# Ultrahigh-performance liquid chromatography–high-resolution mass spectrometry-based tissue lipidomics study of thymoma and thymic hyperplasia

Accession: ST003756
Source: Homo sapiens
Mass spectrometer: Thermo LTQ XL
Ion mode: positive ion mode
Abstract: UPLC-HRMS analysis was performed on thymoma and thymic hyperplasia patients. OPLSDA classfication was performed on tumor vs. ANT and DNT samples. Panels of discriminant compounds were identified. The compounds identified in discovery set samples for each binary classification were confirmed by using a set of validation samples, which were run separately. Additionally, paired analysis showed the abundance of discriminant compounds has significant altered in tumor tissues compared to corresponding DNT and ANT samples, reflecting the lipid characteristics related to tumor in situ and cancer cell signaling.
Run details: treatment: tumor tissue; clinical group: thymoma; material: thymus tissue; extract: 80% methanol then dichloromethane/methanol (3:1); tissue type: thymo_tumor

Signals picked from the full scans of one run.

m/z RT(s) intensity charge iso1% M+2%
786.678 535 1.2e5 1 48 14
786.523 535 9.1e4 - - -
728.604 535 3.8e4 1 44 -
786.814 535 3.1e4 1 66 -
786.929 535 2.5e4 - - -
787.273 535 1.8e4 - - -
786.276 535 1.7e4 1 77 -
788.713 535 1.6e4 - - -
785.643 535 1.5e4 - - -
742.575 535 1.5e4 - - -
786.654 536 1.2e5 - - -
787.513 536 3.4e4 - - -
789.172 536 2.5e4 1 41 -
170.066 536 1.9e4 - - -
787.096 536 1.5e4 - - -
241.551 536 1.2e4 - - -
761.651 536 1.1e4 - - -
824.554 537 3.0e4 - - -
786.351 537 3.0e4 - - -
786.906 537 2.0e4 - - -
786.229 537 2.0e4 - - -
198.279 538 5.3e4 - - -
659.544 538 4.9e4 - - -
786.309 538 1.9e4 - - -
663.453 538 1.5e4 - - -
198.198 538 1.3e4 - - -
787.565 539 1.2e5 1 18 10
786.462 539 5.0e4 - - -
786.833 539 2.8e4 - - -
811.576 539 2.6e4 - - -
786.889 539 2.0e4 2 93 -
786.874 539 1.9e4 - - -
786.251 539 1.9e4 - - -
786.214 539 1.3e4 - - -
786.490 540 8.0e4 1 45 -
786.725 540 7.1e4 1 46 -
786.504 540 6.1e4 - - -
787.710 540 3.5e4 - - -
770.583 540 2.0e4 - - -
966.194 540 2.0e4 - - -
794.622 540 1.9e4 - - -
315.495 540 1.5e4 - - -
784.648 540 1.4e4 - - -
732.589 540 1.2e4 - - -
787.238 540 1.1e4 - - -
786.659 541 9.7e4 1 58 -
684.556 541 5.8e4 - - -
786.771 541 4.1e4 - - -
429.422 541 2.8e4 - - -
787.431 541 2.5e4 - - -
822.621 541 2.3e4 - - -
765.564 541 2.3e4 - - -
618.366 541 2.1e4 - - -
192.141 541 2.0e4 - - -
760.539 541 1.8e4 - - -
903.571 541 1.2e4 - - -
1169.940 541 1.2e4 - - -
786.939 541 1.1e4 - - -
786.538 542 1.1e5 1 49 -
786.745 542 4.5e4 1 58 -
786.791 542 2.8e4 1 73 -
786.914 542 1.8e4 - - -
787.832 542 1.4e4 - - -
733.559 542 1.2e4 - - -
864.574 542 1.1e4 - - -
882.605 542 1.1e5 1 44 17
786.709 542 5.6e4 - - -
769.586 542 5.2e4 - - -
786.326 542 2.4e4 - - -
787.793 542 2.0e4 - - -
787.866 542 1.6e4 - - -
768.604 543 2.9e4 - - -
577.485 543 1.2e4 - - -
796.551 543 1.1e4 - - -
627.506 544 2.7e4 - - -
786.983 544 1.3e4 - - -
315.490 544 1.2e4 - - -
200.138 544 1.1e4 - - -
198.275 545 4.7e4 - - -
540.534 545 3.6e4 - - -
429.415 545 2.2e4 - - -
825.558 545 2.1e4 - - -
787.456 545 2.0e4 - - -
618.356 545 1.3e4 - - -
1170.945 545 1.1e4 - - -
787.648 546 6.0e4 - - -
786.725 546 4.6e4 - - -
790.628 546 1.4e4 - - -
520.508 546 1.2e4 - - -
796.588 547 2.3e4 - - -
660.557 547 2.2e4 - - -
721.547 547 1.2e4 - - -
228.196 547 1.1e4 - - -
808.582 548 1.1e5 - - -
810.650 548 7.2e4 - - -
824.614 548 6.2e4 1 48 14
796.638 548 3.9e4 - - -
769.531 548 3.1e4 - - -
768.625 548 2.1e4 - - -
786.381 548 1.5e4 - - -
742.540 548 1.3e4 - - -
758.609 548 1.3e4 - - -
786.315 548 1.2e4 - - -
142.026 548 1.1e4 - - -
812.542 549 5.1e4 - - -
198.278 549 5.0e4 - - -
761.561 549 2.4e4 - - -
768.594 549 5.1e4 1 58 -
768.522 550 6.9e4 - - -
200.144 550 3.7e4 - - -
786.482 550 3.2e4 - - -
810.671 550 1.7e4 - - -
718.516 550 1.5e4 - - -
541.538 550 1.3e4 - - -
787.416 550 1.2e4 3 113 -
821.623 551 1.0e5 - - -
628.509 551 1.4e4 - - -
768.458 551 1.2e4 - - -
760.646 551 1.2e4 - - -
888.646 551 1.1e4 - - -
810.679 551 1.1e4 - - -
789.546 552 2.2e4 - - -
729.608 552 1.4e4 - - -
184.073 552 1.3e4 - - -
786.648 553 9.4e4 - - -
685.560 553 2.7e4 - - -
628.517 553 1.7e4 - - -
966.161 553 1.7e4 - - -
768.636 553 1.4e4 - - -
773.588 553 1.1e4 - - -
198.281 554 4.8e4 - - -
768.526 554 4.2e4 1 46 -
787.677 554 2.8e4 - - -
768.501 554 1.9e4 - - -
846.636 554 1.8e4 - - -
708.513 554 1.4e4 - - -
406.329 554 1.2e4 - - -
786.355 554 1.1e4 - - -
200.146 556 3.1e4 - - -
618.347 556 1.3e4 - - -
422.303 556 1.1e4 - - -
627.521 557 1.6e4 - - -
552.534 557 3.6e4 1 41 -
790.577 557 2.3e4 - - -
718.606 557 2.1e4 - - -
761.626 557 1.4e4 - - -
746.577 557 1.1e4 - - -
776.620 558 2.0e4 - - -
788.564 558 1.5e4 - - -
835.666 558 1.3e4 - - -
791.582 559 2.4e4 1 63 -
908.621 559 1.9e4 - - -
966.167 559 1.7e4 - - -
812.585 560 8.5e4 - - -
812.661 560 6.9e4 - - -
802.573 560 1.8e4 - - -
761.629 560 1.3e4 - - -
798.540 560 1.3e4 - - -
751.596 561 1.5e4 - - -
777.605 561 1.3e4 - - -
786.412 561 1.1e4 - - -
198.277 562 4.4e4 - - -
688.196 562 1.9e4 - - -
811.659 562 1.8e4 - - -
761.612 562 1.6e4 - - -
714.544 562 1.6e4 - - -
122.125 562 1.2e4 - - -
315.478 562 1.1e4 - - -
812.677 563 4.3e4 - - -
787.679 563 2.6e4 - - -
812.758 563 1.6e4 - - -
338.334 563 1.4e4 - - -
797.604 563 1.3e4 - - -
812.649 564 1.2e5 1 50 -
812.573 564 1.1e5 1 51 -
786.564 564 8.2e4 - - -
812.544 564 7.0e4 - - -
787.583 564 5.0e4 - - -
812.730 564 2.8e4 - - -
790.520 564 2.1e4 - - -
776.521 564 2.0e4 - - -
752.593 564 1.8e4 - - -
822.651 564 1.6e4 - - -
752.527 564 1.5e4 - - -
752.606 564 1.4e4 - - -
184.170 564 1.4e4 - - -
812.582 565 1.1e5 1 50 16
812.688 565 6.3e4 1 55 -
812.499 565 2.4e4 1 61 -
812.437 565 1.9e4 3 95 -
850.569 565 1.8e4 - - -
812.451 565 1.7e4 3 118 -
780.589 565 1.4e4 - - -
203.408 565 1.6e4 - - -
718.638 565 1.2e4 - - -
745.620 566 1.0e5 1 46 -
203.157 566 3.4e4 - - -
200.144 566 3.2e4 - - -
814.661 566 1.6e4 - - -
812.362 566 1.2e4 - - -
803.577 566 1.2e4 - - -
752.538 567 1.9e4 - - -
966.147 567 1.6e4 - - -
813.729 567 1.3e4 - - -
241.539 567 1.2e4 - - -
812.826 567 1.1e4 - - -
813.703 568 1.7e4 - - -
774.626 568 1.5e4 - - -
734.550 568 1.1e4 - - -
812.814 569 1.3e4 - - -
828.503 569 1.3e4 - - -
812.414 569 1.2e4 - - -
627.499 569 1.1e4 - - -
790.521 570 3.4e4 1 30 -
776.523 570 1.3e4 - - -
603.514 571 2.2e4 - - -
808.621 571 1.4e4 - - -
774.581 571 1.4e4 - - -
605.530 571 1.2e4 - - -
618.334 571 1.2e4 - - -
812.559 572 8.1e4 1 49 -
813.675 572 3.4e4 - - -
812.787 572 1.6e4 - - -
760.634 572 1.4e4 - - -
786.642 573 3.5e4 1 54 -
812.711 573 3.2e4 - - -
777.607 573 3.0e4 - - -
747.562 573 2.9e4 - - -
744.529 573 2.3e4 - - -
814.650 573 2.1e4 - - -
800.572 573 1.8e4 - - -
768.527 573 1.7e4 - - -
772.612 573 1.6e4 - - -
774.575 573 1.3e4 - - -
796.608 573 6.8e4 - - -
790.531 573 3.5e4 1 45 -
780.581 573 3.4e4 - - -
790.627 573 2.0e4 - - -
810.652 573 2.0e4 - - -
786.684 573 1.6e4 - - -
605.501 573 1.6e4 - - -
1195.957 573 1.2e4 - - -
768.518 573 1.1e4 - - -
752.525 573 1.1e4 - - -
198.278 574 4.1e4 - - -
812.704 574 3.9e4 - - -
812.525 574 3.3e4 1 47 -
878.551 574 1.6e4 - - -
790.617 574 1.5e4 - - -
914.609 574 1.2e4 - - -
803.663 574 1.1e4 - - -
604.512 574 1.1e4 - - -
812.748 575 2.4e4 - - -
744.619 575 2.1e4 - - -
841.639 575 1.3e4 - - -
812.840 575 1.1e4 - - -
824.614 576 9.9e4 - - -
797.650 576 7.4e4 - - -
790.601 576 3.0e4 1 36 -
790.527 576 2.8e4 - - -
785.654 576 2.3e4 - - -
606.503 576 1.6e4 - - -
748.530 576 1.4e4 - - -
200.139 576 1.2e4 - - -
812.660 577 9.8e4 1 47 -
771.636 577 2.7e4 - - -
812.719 577 2.6e4 1 36 -
812.469 577 2.4e4 - - -
813.563 577 2.2e4 - - -
814.592 577 1.4e4 - - -
752.531 577 1.3e4 - - -
877.548 578 2.4e4 - - -
812.760 578 2.3e4 - - -
812.491 578 2.1e4 - - -
761.612 578 1.7e4 - - -
720.541 578 1.4e4 - - -
606.528 578 1.3e4 - - -
825.635 578 1.2e4 - - -
812.669 579 5.6e4 1 37 -
829.677 579 4.1e4 1 46 -
816.592 579 2.8e4 - - -
812.482 579 2.2e4 - - -
790.489 579 1.4e4 - - -
746.664 579 1.1e4 - - -
793.569 580 5.8e4 - - -
825.617 580 3.9e4 1 33 -
791.594 580 1.6e4 - - -
744.630 580 1.3e4 - - -
721.617 580 1.2e4 - - -
791.606 580 1.2e4 - - -
618.339 580 1.2e4 - - -
746.631 581 5.1e4 1 47 -
605.511 581 3.3e4 1 48 -
605.530 581 2.8e4 - - -
786.652 581 1.5e4 - - -
719.597 581 1.5e4 - - -
810.656 581 1.5e4 - - -
966.152 581 1.4e4 - - -
636.547 581 3.0e4 - - -
200.145 581 2.8e4 - - -
605.520 581 2.3e4 - - -
603.500 581 1.8e4 - - -
747.644 581 1.6e4 - - -
744.532 581 1.3e4 - - -
813.507 581 1.2e4 - - -
799.657 581 1.2e4 - - -
813.733 581 1.1e4 - - -
723.600 582 3.5e4 - - -
750.618 582 1.2e4 - - -
466.498 583 5.3e4 1 28 -
768.589 583 4.7e4 - - -
787.585 583 2.1e4 - - -
813.572 583 2.0e4 - - -
791.541 583 1.9e4 - - -
603.524 583 1.7e4 - - -
851.576 583 1.1e4 - - -
338.330 583 1.1e4 - - -
720.546 583 1.1e4 - - -
186.654 584 1.1e4 - - -
746.580 585 5.9e4 1 29 -
200.146 585 2.6e4 - - -
823.656 585 1.2e4 - - -
798.652 586 3.7e4 - - -
818.580 586 2.3e4 - - -
774.638 586 1.5e4 - - -
846.635 586 1.2e4 - - -
786.666 586 1.1e4 - - -
746.641 587 3.8e4 1 41 -
812.729 588 1.6e4 - - -
746.537 588 1.4e4 - - -
198.280 589 3.5e4 - - -
746.675 589 2.0e4 - - -
746.660 589 2.0e4 - - -
605.531 589 1.5e4 - - -
786.546 589 1.2e4 - - -
797.668 589 1.2e4 - - -
812.660 590 4.9e4 - - -
813.539 590 2.0e4 - - -
790.606 590 1.6e4 - - -
790.531 591 2.5e4 - - -
720.563 591 2.5e4 - - -
796.590 591 2.3e4 - - -
720.630 591 1.6e4 - - -
796.661 591 1.3e4 - - -
966.123 591 1.2e4 - - -
746.650 592 3.0e4 1 37 -
747.582 592 2.1e4 - - -
524.539 592 1.7e4 - - -
800.564 592 1.5e4 - - -
742.575 592 1.5e4 - - -
384.357 592 1.3e4 - - -
111.091 592 1.3e4 - - -
734.551 592 1.1e4 - - -
843.592 593 1.8e4 - - -
790.516 593 1.6e4 - - -
749.615 594 7.1e4 - - -
813.676 594 1.6e4 - - -
794.627 594 1.6e4 - - -
720.554 594 1.6e4 - - -
688.588 595 2.0e4 - - -
804.574 595 1.4e4 - - -
184.170 595 1.1e4 - - -
429.392 596 1.5e4 - - -
883.608 596 1.2e4 - - -
767.687 596 1.0e4 - - -
755.580 597 3.4e4 - - -
662.574 597 1.8e4 - - -
746.546 597 1.8e4 1 61 -
780.593 597 1.7e4 - - -
665.511 597 1.3e4 - - -
842.590 598 3.3e4 - - -
198.283 598 2.9e4 - - -
655.469 598 1.9e4 - - -
605.500 598 1.5e4 - - -
200.144 598 2.2e4 - - -
113.107 598 2.0e4 - - -
748.528 599 1.2e4 - - -
639.495 600 1.8e4 - - -
796.651 602 2.0e4 - - -
384.337 602 1.5e4 - - -
689.590 602 1.3e4 - - -
748.632 602 1.1e4 - - -
812.660 603 3.0e4 - - -
740.561 603 2.0e4 - - -
786.572 603 1.9e4 - - -
682.488 603 1.3e4 - - -
812.546 604 3.3e4 - - -
676.528 605 2.0e4 - - -
848.651 606 4.9e4 1 49 19
584.524 606 2.1e4 - - -
550.555 607 1.7e4 - - -
797.666 607 1.2e4 - - -
770.539 607 1.2e4 - - -
605.509 607 1.1e4 - - -
686.572 608 5.6e4 - - -
732.591 608 4.1e4 - - -
796.590 608 3.3e4 1 40 -
752.614 609 3.0e4 - - -
752.490 609 2.5e4 1 52 -
429.387 609 1.4e4 - - -
